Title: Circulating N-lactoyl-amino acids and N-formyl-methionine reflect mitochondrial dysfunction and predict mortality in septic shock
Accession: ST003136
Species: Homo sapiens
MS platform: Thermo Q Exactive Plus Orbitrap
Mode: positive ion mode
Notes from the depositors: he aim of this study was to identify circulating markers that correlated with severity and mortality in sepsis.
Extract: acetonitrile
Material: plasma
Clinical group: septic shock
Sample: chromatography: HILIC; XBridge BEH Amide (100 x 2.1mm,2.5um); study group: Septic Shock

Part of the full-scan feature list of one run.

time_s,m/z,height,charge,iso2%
377,225.034,1.1e6,-,-
377,422.884,6.9e5,-,-
377,340.882,6.5e5,-,-
377,318.900,6.4e5,-,-
377,140.068,5.5e5,-,-
377,285.055,5.0e5,-,-
377,296.918,4.2e5,-,-
377,400.903,3.7e5,-,-
377,462.903,2.1e5,-,-
378,102.091,1.0e6,1,-
378,463.016,1.0e6,-,-
378,464.995,6.9e5,1,15
378,443.013,6.2e5,-,-
378,192.074,5.8e5,-,-
378,441.034,4.1e5,-,-
378,200.176,3.6e5,-,-
378,545.018,3.6e5,-,-
378,548.978,1.5e5,-,-
378,570.959,1.4e5,-,-
378,526.970,1.3e5,-,-
378,504.011,1.0e5,-,-
379,244.079,1.0e6,-,-
379,695.073,8.8e5,1,33
379,539.094,5.6e5,-,-
379,717.054,4.6e5,1,43
379,561.076,3.6e5,-,-
379,155.043,3.4e5,-,-
379,739.036,3.3e5,1,-
379,222.079,2.6e5,-,-
379,552.190,1.9e5,-,-
379,396.987,1.6e5,-,-
379,152.032,1.4e5,-,-
379,351.012,1.1e5,-,-
379,209.073,1.0e5,-,-
379,779.029,9.9e4,-,-
379,156.070,8.7e4,-,-
379,145.050,6.8e4,-,-
380,353.023,3.7e5,-,-
380,285.069,3.1e5,-,-
380,375.005,2.6e5,1,22
380,261.144,1.8e5,-,-
380,162.076,1.8e5,-,-
380,239.064,1.5e5,-,-
380,78.765,1.2e5,-,-
380,197.053,1.1e5,-,-
380,214.032,9.9e4,-,-
380,355.020,9.9e4,-,-
380,343.124,9.4e4,-,-
380,367.991,8.2e4,-,-
380,144.066,7.4e4,-,-
380,325.113,7.0e4,-,-
380,142.035,6.8e4,-,-
380,271.078,6.7e4,-,-
381,159.076,9.9e5,1,-
381,189.087,7.9e5,-,-
381,227.064,5.2e5,-,-
381,205.082,4.5e5,-,-
381,165.051,3.9e5,-,-
381,310.101,3.3e5,-,-
381,278.123,2.7e5,-,-
381,331.054,2.6e5,-,-
381,159.113,2.4e5,-,-
381,346.009,2.2e5,-,-
381,148.060,1.9e5,-,-
381,148.080,1.9e5,-,-
381,176.067,1.8e5,-,-
381,133.061,1.6e5,-,-
381,120.066,1.6e5,-,-
381,263.087,1.5e5,-,-
381,271.090,1.4e5,-,-
381,131.053,1.3e5,-,-
381,166.086,8.8e4,-,-
381,182.081,8.0e4,-,-
381,124.024,6.6e4,-,-
382,381.079,1.0e6,-,-
382,205.068,9.9e5,1,-
382,217.155,8.2e5,1,-
382,131.082,6.0e5,-,-
382,187.071,5.7e5,-,-
382,257.074,5.3e5,1,-
382,376.142,5.2e5,-,-
382,178.107,4.8e5,-,-
382,288.119,3.2e5,-,-
382,111.055,2.7e5,-,-
382,263.124,2.4e5,-,-
382,102.055,2.2e5,-,-
382,186.124,2.1e5,-,-
382,157.074,1.8e5,-,-
382,84.081,1.7e5,-,-
382,229.155,1.6e5,-,-
382,206.114,1.5e5,-,-
382,367.121,1.4e5,-,-
382,264.090,1.4e5,-,-
382,109.060,1.2e5,-,-
382,228.096,8.9e4,-,-
382,251.100,8.8e4,-,-
382,379.150,8.6e4,-,-
382,383.077,7.3e4,-,-
382,274.140,6.4e4,-,-
382,136.076,6.4e4,-,-
382,249.119,6.2e4,-,-
384,214.059,2.2e5,-,-
384,204.123,1.4e5,-,-
384,95.060,1.4e5,-,-
384,185.032,1.3e5,-,-
384,239.137,1.0e5,-,-
384,190.119,9.7e4,-,-
384,593.216,8.9e4,-,-
384,132.102,6.5e4,-,-
384,93.045,6.4e4,-,-
385,508.172,2.9e5,1,-
386,286.151,2.9e5,-,-
386,81.045,1.0e5,-,-
386,156.084,8.4e4,-,-
386,90.091,7.5e4,-,-
386,188.556,7.3e4,-,-
387,171.169,1.0e6,1,-
387,162.112,7.9e5,-,-
387,213.048,7.0e5,1,-
387,262.103,6.7e5,1,-
387,349.110,4.0e5,-,-
387,124.087,3.4e5,-,-
387,171.096,3.0e5,1,-
387,194.033,3.0e5,-,-
387,235.030,2.9e5,-,-
387,392.116,2.4e5,-,-
387,284.085,2.0e5,-,-
387,257.012,2.0e5,-,-
387,232.129,1.9e5,-,-
387,145.061,1.9e5,-,-
387,371.187,1.5e5,-,-
387,245.113,1.5e5,-,-
387,365.086,1.3e5,-,-
387,337.153,1.3e5,-,-
387,279.056,1.3e5,-,-
387,359.124,1.2e5,-,-
387,257.062,1.2e5,-,-
387,332.140,1.2e5,-,-
387,395.117,1.1e5,-,-
387,281.122,1.1e5,-,-
387,250.892,1.0e5,-,-
387,129.139,9.8e4,-,-
387,246.079,9.8e4,-,-
387,108.056,9.6e4,-,-
387,285.120,8.4e4,-,-
387,430.161,7.4e4,-,-
387,153.158,7.1e4,-,-
387,184.920,7.0e4,-,-
387,306.067,6.9e4,-,-
387,99.067,6.8e4,-,-
387,266.124,6.6e4,-,-
389,122.081,7.6e5,1,-
389,229.129,4.5e5,-,-
389,360.150,2.4e5,1,-
389,259.140,2.3e5,-,-
389,481.152,1.1e5,-,-
389,85.040,1.0e5,-,-
389,188.176,8.5e4,-,-
390,204.913,1.8e5,-,-
390,246.923,1.8e5,-,-
390,145.097,1.5e5,-,-
391,84.044,7.5e5,-,-
391,346.020,3.5e5,-,-
391,320.035,2.1e5,-,-
391,90.055,2.0e5,-,-
391,365.203,1.5e5,-,-
391,371.223,1.5e5,-,-
391,235.104,1.2e5,-,-
391,497.094,9.7e4,-,-
391,91.054,9.0e4,-,-
391,375.187,8.4e4,-,-
391,305.146,7.8e4,-,-
391,332.997,7.6e4,-,-
391,617.043,7.2e4,-,-
391,115.050,6.9e4,-,-
391,348.070,6.3e4,-,-
391,329.156,6.2e4,-,-
392,298.052,1.0e6,1,9
392,382.837,7.6e5,-,-
392,137.983,6.5e5,-,-
392,205.118,5.6e5,-,-
392,172.072,5.5e5,-,-
392,241.070,5.3e5,2,-
392,364.171,4.3e5,-,-
392,183.965,3.8e5,-,-
392,435.016,3.4e5,1,-
392,278.862,3.4e5,-,-
392,133.028,3.0e5,-,-
392,257.932,2.7e5,-,-
392,158.912,2.4e5,-,-
392,502.786,2.4e5,-,-
392,104.071,2.3e5,-,-
392,240.906,2.1e5,-,-
392,413.034,1.9e5,1,17
392,264.884,1.9e5,-,-
392,144.934,1.8e5,-,-
392,456.998,1.7e5,-,-
392,286.104,1.6e5,-,-
392,88.039,1.5e5,-,-
392,274.092,1.5e5,-,-
392,292.114,1.3e5,-,-
392,192.050,1.2e5,-,-
392,622.735,1.2e5,-,-
392,252.977,1.2e5,-,-
392,149.056,1.1e5,-,-
392,174.087,1.1e5,-,-
392,250.038,8.3e4,-,-
392,96.044,8.3e4,-,-
392,119.090,8.2e4,-,-
392,192.106,8.2e4,-,-
392,136.062,7.9e4,-,-
392,617.780,7.9e4,-,-
392,235.021,7.9e4,-,-
392,384.832,7.5e4,-,-
392,213.087,7.3e4,-,-
392,612.825,6.4e4,-,-
393,125.071,1.6e5,-,-
393,292.102,1.4e5,-,-
393,372.926,9.4e4,-,-
393,454.155,8.9e4,-,-
393,238.092,8.2e4,-,-
393,656.201,7.7e4,-,-
393,106.050,6.6e4,-,-
393,492.875,6.5e4,-,-
395,86.060,2.2e5,-,-
395,398.811,1.7e5,-,-
395,278.098,1.5e5,-,-
396,157.061,3.7e5,1,-
396,133.080,3.0e5,-,-
396,75.055,2.7e5,-,-
396,104.071,2.6e5,-,-
396,180.894,2.2e5,-,-
396,135.096,2.0e5,-,-
396,297.108,2.0e5,-,-
396,404.819,1.7e5,-,-
396,196.118,9.2e4,-,-
396,309.130,7.8e4,-,-
396,133.074,7.7e4,-,-
396,576.947,6.2e4,-,-
397,191.103,9.6e5,-,-
397,128.953,7.6e5,-,-
397,122.081,6.7e5,-,-
397,180.088,6.6e5,-,-
397,302.135,5.6e5,-,-
397,114.091,4.5e5,1,-
397,365.174,4.0e5,-,-
397,317.056,3.2e5,-,-
397,118.123,3.1e5,1,-
397,221.077,2.8e5,-,-
397,74.096,2.5e5,-,-
397,231.098,2.5e5,-,-
397,350.156,1.8e5,-,-
397,100.112,1.7e5,-,-
397,171.076,1.5e5,-,-
397,144.927,1.4e5,-,-
397,137.071,1.2e5,-,-
397,271.104,8.8e4,-,-
397,175.071,8.3e4,-,-
397,134.117,8.0e4,-,-
397,324.116,7.1e4,-,-
397,261.108,6.9e4,-,-
397,336.140,6.3e4,-,-
398,351.159,4.0e5,-,-
398,143.081,3.8e5,-,-
398,127.050,1.4e5,-,-
398,72.081,1.2e5,-,-
398,127.087,6.9e4,-,-
398,481.132,6.7e4,-,-
399,159.076,9.1e5,-,-
399,78.768,2.2e5,-,-
399,101.071,2.1e5,-,-
399,217.082,2.0e5,-,-
399,145.097,2.0e5,-,-
399,85.076,1.8e5,-,-
399,203.103,1.3e5,-,-
399,124.038,1.3e5,-,-
399,71.060,7.7e4,-,-
400,88.039,1.0e6,-,-
400,75.947,3.5e5,-,-
400,134.045,1.7e5,-,-
400,236.090,1.5e5,-,-
400,238.038,1.1e5,-,-
402,351.150,1.2e6,1,-
402,86.060,1.0e6,-,-
402,645.118,7.8e5,1,-
402,146.044,4.1e5,-,-
402,73.398,2.7e5,-,-
402,101.047,2.0e5,-,-
402,73.524,1.9e5,-,-
402,70.065,1.7e5,-,-
402,152.071,1.2e5,-,-
402,153.066,1.1e5,-,-
402,99.092,9.8e4,-,-
403,73.273,7.9e5,-,-
403,166.026,7.0e5,-,-
403,73.452,6.9e5,-,-
403,991.120,6.7e5,-,-
403,371.075,5.6e5,-,-
403,74.060,4.1e5,-,-
403,627.128,4.0e5,-,-
403,175.031,3.9e5,-,-
403,77.800,3.2e5,-,-
403,339.035,3.2e5,-,-
403,429.010,2.3e5,-,-
403,113.071,1.6e5,-,-
403,125.986,1.5e5,-,-
403,140.001,1.2e5,-,-
404,287.054,6.4e5,-,-
404,349.054,6.1e5,-,-
404,665.075,5.3e5,-,-
404,331.547,4.9e5,-,-
404,307.113,4.1e5,-,-
404,349.017,3.2e5,-,-
404,328.081,3.1e5,-,-
404,82.759,2.8e5,-,-
404,661.583,2.2e5,-,-
404,376.063,1.9e5,-,-
404,676.047,1.7e5,-,-
404,95.060,1.2e5,-,-
405,346.009,1.0e6,-,-
405,83.060,5.7e5,-,-
405,507.055,2.2e5,-,-
406,429.023,6.1e5,-,-
406,203.139,5.5e5,-,-
406,315.055,4.1e5,-,-
406,369.001,3.3e5,-,-
406,683.064,2.8e5,-,-
406,975.152,1.2e5,-,-
406,158.092,1.2e5,-,-
406,75.945,1.0e5,-,-
406,192.106,8.5e4,-,-
407,315.099,1.0e6,-,-
407,523.071,3.1e5,-,-
407,75.055,1.8e5,-,-
407,309.093,1.4e5,-,-
407,337.124,8.4e4,-,-
409,315.104,3.8e5,-,-
409,81.045,1.1e5,-,-
410,758.569,7.5e4,-,-
410,372.101,6.6e4,-,-
410,344.014,6.3e4,-,-
411,332.057,7.6e5,-,-
411,315.095,7.4e5,-,-
411,241.070,3.1e5,2,-
411,215.016,3.0e5,-,-
411,375.008,2.7e5,-,-
411,629.152,2.3e5,1,-
411,266.160,2.2e5,-,-
411,667.099,1.8e5,1,-
411,407.213,1.6e5,-,-
411,332.140,1.3e5,-,-
411,85.040,1.2e5,-,-
411,731.730,9.9e4,2,-
411,545.054,9.7e4,-,-
411,256.300,9.7e4,-,-
411,403.084,8.2e4,-,-
411,651.134,7.9e4,-,-
411,337.049,6.4e4,-,-
411,268.102,6.1e4,-,-
412,129.066,9.4e5,-,-
412,84.044,5.2e5,-,-
412,473.149,4.9e5,1,-
412,317.056,3.4e5,-,-
412,157.061,3.0e5,-,-
412,282.058,2.9e5,-,-
412,451.167,2.9e5,-,-
412,451.203,2.8e5,1,-
412,329.201,1.3e5,-,-
412,323.181,1.3e5,-,-
412,137.071,1.1e5,-,-
412,73.076,1.1e5,-,-
412,131.118,7.5e4,-,-
412,409.104,7.4e4,-,-
412,481.132,7.0e4,-,-
412,131.053,7.0e4,-,-
413,343.217,1.5e5,-,-
413,394.145,1.4e5,-,-
413,451.005,1.2e5,-,-
413,351.213,9.2e4,-,-
413,357.233,8.6e4,-,-
413,263.088,7.2e4,-,-
413,145.061,7.1e4,-,-
413,175.071,6.2e4,-,-
414,419.177,1.7e5,-,-
414,416.127,1.1e5,-,-
414,320.109,1.0e5,-,-
414,428.176,7.7e4,-,-
414,437.187,6.9e4,-,-
416,337.061,8.3e5,1,-
416,177.087,7.5e5,-,-
416,176.103,2.6e5,-,-
416,359.043,2.1e5,-,-
416,353.036,1.4e5,-,-
416,450.158,1.3e5,-,-
416,342.188,1.3e5,-,-
416,508.172,8.8e4,-,-
416,258.980,8.3e4,-,-
416,381.026,7.1e4,-,-
417,129.102,7.8e5,1,-
417,88.076,5.4e5,-,-
